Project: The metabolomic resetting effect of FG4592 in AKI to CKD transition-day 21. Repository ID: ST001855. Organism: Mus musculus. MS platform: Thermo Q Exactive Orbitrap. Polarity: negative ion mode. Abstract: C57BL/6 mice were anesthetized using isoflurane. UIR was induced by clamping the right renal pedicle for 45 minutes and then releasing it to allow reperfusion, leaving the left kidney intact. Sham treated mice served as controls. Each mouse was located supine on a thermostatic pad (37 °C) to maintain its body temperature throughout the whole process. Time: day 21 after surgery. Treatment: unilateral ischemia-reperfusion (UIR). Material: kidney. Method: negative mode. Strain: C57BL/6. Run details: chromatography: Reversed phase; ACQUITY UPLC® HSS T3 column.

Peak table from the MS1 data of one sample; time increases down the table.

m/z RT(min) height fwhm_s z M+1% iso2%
331.978 12.19 1.5e5 7 - - -
590.702 12.19 1.4e5 3 - - -
299.260 12.19 1.4e5 9 - - -
500.058 12.19 1.2e5 31 - - -
505.242 12.19 1.2e5 4 - - -
214.859 12.19 1.0e5 5 - - -
218.103 12.19 1.0e5 19 - - -
196.910 12.19 8.5e4 8 - - -
475.036 12.19 7.9e4 30 - - -
581.243 12.19 7.6e4 6 - - -
360.085 12.19 7.5e4 6 - - -
273.884 12.19 7.5e4 6 - - -
227.165 12.19 7.1e4 5 - - -
407.087 12.19 6.1e4 15 - - -
167.034 12.19 5.8e4 57 - - -
159.085 12.19 5.7e4 49 - - -
283.192 12.19 4.9e4 15 - - -
395.248 12.22 4.0e5 15 1 22 -
293.178 12.22 1.8e5 9 - - -
423.081 12.22 9.6e4 41 - - -
325.018 12.22 5.8e4 11 - - -
331.268 12.22 5.6e4 9 - - -
157.122 12.22 5.5e4 6 - - -
450.290 12.22 4.7e4 5 - - -
213.879 12.22 4.7e4 9 - - -
167.836 12.25 2.7e5 20 - - -
353.980 12.25 2.7e5 9 - - -
397.058 12.25 1.3e5 55 - - -
177.902 12.25 9.8e4 36 - - -
388.974 12.25 5.7e4 16 - - -
379.249 12.25 5.2e4 9 - - -
602.072 12.25 4.6e4 40 - - -
173.828 12.25 4.3e4 14 - - -
386.978 12.25 4.2e4 13 - - -
135.970 12.27 5.6e5 17 - - -
605.256 12.27 3.2e5 6 - - -
169.833 12.27 3.0e5 23 - - -
96.008 12.27 2.3e5 103 - - -
310.988 12.27 1.4e5 10 - - -
424.238 12.27 8.1e4 19 - - -
406.922 12.27 5.5e4 14 - - -
132.055 12.27 3.9e4 16 - - -
178.843 12.27 3.7e4 29 - - -
124.050 12.27 3.7e4 24 - - -
472.241 12.27 3.6e4 12 - - -
137.965 12.27 3.5e4 12 - - -
291.161 12.30 1.6e5 13 - - -
528.310 12.30 8.7e4 37 - - -
408.919 12.30 8.5e4 15 - - -
251.133 12.30 7.9e4 9 - - -
308.993 12.30 6.8e4 28 - - -
125.899 12.30 6.3e4 33 - - -
114.935 12.30 4.6e4 30 - - -
215.032 12.30 4.3e4 30 - - -
162.030 12.30 4.1e4 22 - - -
422.222 12.30 3.4e4 15 - - -
249.150 12.32 4.1e5 6 - - -
142.923 12.32 3.4e5 30 1 8 -
118.898 12.32 2.2e5 38 - - -
152.885 12.32 1.1e5 20 - - -
410.916 12.32 6.6e4 12 - - -
199.035 12.32 4.3e4 13 - - -
478.295 12.35 7.6e5 37 1 28 -
263.166 12.35 1.5e5 8 - - -
223.134 12.35 8.3e4 8 - - -
452.279 12.35 8.0e4 72 - - -
158.045 12.35 4.9e4 115 - - -
151.888 12.35 4.1e4 24 - - -
377.070 12.37 2.9e5 6 - - -
151.025 12.37 2.8e5 108 - - -
85.998 12.37 8.5e4 50 - - -
269.140 12.37 4.1e4 6 - - -
174.055 12.37 3.6e4 11 - - -
335.223 12.40 2.7e5 7 - - -
119.946 12.40 5.4e4 27 - - -
97.930 12.40 4.2e4 20 - - -
168.066 12.40 3.7e4 13 - - -
136.998 12.42 7.0e5 36 - - -
422.935 12.42 1.3e5 16 - - -
150.049 12.42 3.7e4 20 - - -
142.926 12.42 3.4e4 21 - - -
102.955 12.42 3.4e4 21 - - -
333.208 12.45 4.2e5 8 1 26 -
396.203 12.45 1.2e5 6 - - -
448.274 12.45 7.8e4 12 - - -
420.938 12.45 7.2e4 15 - - -
150.000 12.45 6.4e4 21 - - -
148.043 12.47 6.1e5 21 - - -
315.197 12.47 8.9e4 9 - - -
424.932 12.47 8.5e4 16 - - -
241.181 12.47 8.1e4 24 - - -
614.347 12.47 5.1e4 15 - - -
256.846 12.47 3.9e4 13 - - -
239.129 12.50 5.7e5 9 1 17 -
484.304 12.50 3.9e5 6 - - -
195.138 12.50 1.7e5 10 - - -
215.051 12.50 1.6e5 6 - - -
167.045 12.50 4.2e4 39 - - -
359.225 12.50 3.8e4 11 - - -
202.965 12.52 1.3e5 42 - - -
692.452 12.52 6.7e4 44 - - -
156.029 12.52 4.1e4 15 - - -
122.031 12.52 4.0e4 25 - - -
297.048 12.55 7.6e5 4 - - -
221.121 12.55 7.4e5 4 - - -
305.226 12.55 3.9e5 6 - - -
338.982 12.55 3.5e5 6 - - -
406.264 12.55 2.7e5 7 - - -
197.807 12.55 1.8e5 32 - - -
590.348 12.55 1.8e5 22 - - -
139.002 12.55 6.9e4 44 - - -
501.058 12.55 6.5e4 43 - - -
115.943 12.55 5.8e4 34 - - -
474.039 12.55 5.7e4 28 - - -
119.024 12.55 4.5e4 27 - - -
249.150 12.58 1.8e5 9 - - -
201.906 12.58 7.7e4 30 - - -
133.922 12.58 3.4e4 27 - - -
82.953 12.58 3.4e4 24 - - -
153.867 12.59 1.3e5 53 - - -
146.907 12.59 1.2e5 33 - - -
428.121 12.59 8.5e4 4 - - -
134.888 12.59 6.8e4 20 - - -
424.077 12.59 6.3e4 45 - - -
112.003 12.59 6.2e4 36 - - -
210.077 12.59 4.6e4 12 - - -
148.905 12.59 4.3e4 30 - - -
579.034 12.59 3.7e4 12 - - -
116.932 12.59 3.6e4 9 - - -
328.196 12.61 6.0e5 6 1 18 -
146.965 12.61 3.5e5 30 - - -
591.351 12.61 6.5e4 21 - - -
165.066 12.61 5.8e4 33 - - -
409.264 12.61 5.6e4 9 - - -
267.114 12.62 6.8e5 4 - - -
418.264 12.62 2.5e5 11 1 27 -
195.810 12.62 1.6e5 30 - - -
162.048 12.62 7.7e4 195 - - -
518.084 12.62 7.3e4 39 - - -
241.217 12.62 4.9e4 19 - - -
360.985 12.64 6.9e5 7 1 10 -
166.050 12.64 3.0e5 5 - - -
575.053 12.64 1.1e5 41 1 51 59
323.223 12.64 5.5e4 4 - - -
458.894 12.64 5.3e4 15 - - -
163.907 12.64 5.1e4 12 - - -
180.841 12.64 4.0e4 27 - - -
540.077 12.64 3.4e4 13 - - -
174.055 12.64 3.3e4 6 - - -
407.248 12.66 1.2e5 89 - - -
199.804 12.66 1.0e5 27 - - -
430.264 12.66 5.3e4 9 - - -
456.896 12.66 4.9e4 21 - - -
172.061 12.66 3.7e4 10 - - -
161.023 12.66 3.5e4 12 - - -
136.998 12.68 7.8e5 18 - - -
161.913 12.68 2.5e5 108 - - -
124.003 12.68 1.5e5 97 - - -
431.193 12.68 1.1e5 32 1 33 -
125.899 12.68 8.2e4 12 - - -
232.924 12.68 6.8e4 16 - - -
149.988 12.68 6.3e4 53 - - -
134.889 12.68 6.2e4 33 - - -
564.332 12.68 6.0e4 48 - - -
512.337 12.68 6.0e4 16 - - -
425.072 12.68 5.9e4 5 - - -
586.328 12.68 4.8e4 47 - - -
457.025 12.68 4.7e4 31 - - -
118.931 12.68 4.5e4 59 - - -
134.035 12.68 4.2e4 17 - - -
309.208 12.68 4.2e4 6 - - -
223.046 12.68 3.8e4 12 - - -
181.062 12.68 3.6e4 7 - - -
142.923 12.70 3.5e5 23 - - -
297.047 12.70 3.2e5 5 - - -
123.901 12.70 1.7e5 144 - - -
162.019 12.70 1.4e5 440 - - -
238.913 12.70 7.2e4 56 - - -
200.949 12.70 6.0e4 38 - - -
482.047 12.70 5.8e4 26 - - -
112.014 12.70 5.5e4 36 - - -
494.254 12.70 5.0e4 5 - - -
429.174 12.70 3.7e4 10 - - -
125.927 12.72 4.0e5 33 - - -
542.105 12.72 2.9e5 47 1 33 21
367.216 12.72 1.5e5 8 - - -
155.864 12.72 9.7e4 40 - - -
732.447 12.72 7.5e4 41 - - -
387.115 12.72 4.4e4 41 - - -
515.125 12.72 3.7e4 16 - - -
467.126 12.72 3.7e4 19 - - -
160.060 12.74 7.1e4 70 - - -
824.546 12.74 4.7e4 12 - - -
498.076 12.74 4.6e4 34 - - -
526.352 12.74 4.4e4 22 - - -
148.043 12.77 6.9e5 25 - - -
595.290 12.77 6.6e5 5 - - -
216.013 12.77 7.8e4 50 - - -
124.998 12.77 6.2e4 52 - - -
536.209 12.77 4.6e4 13 - - -
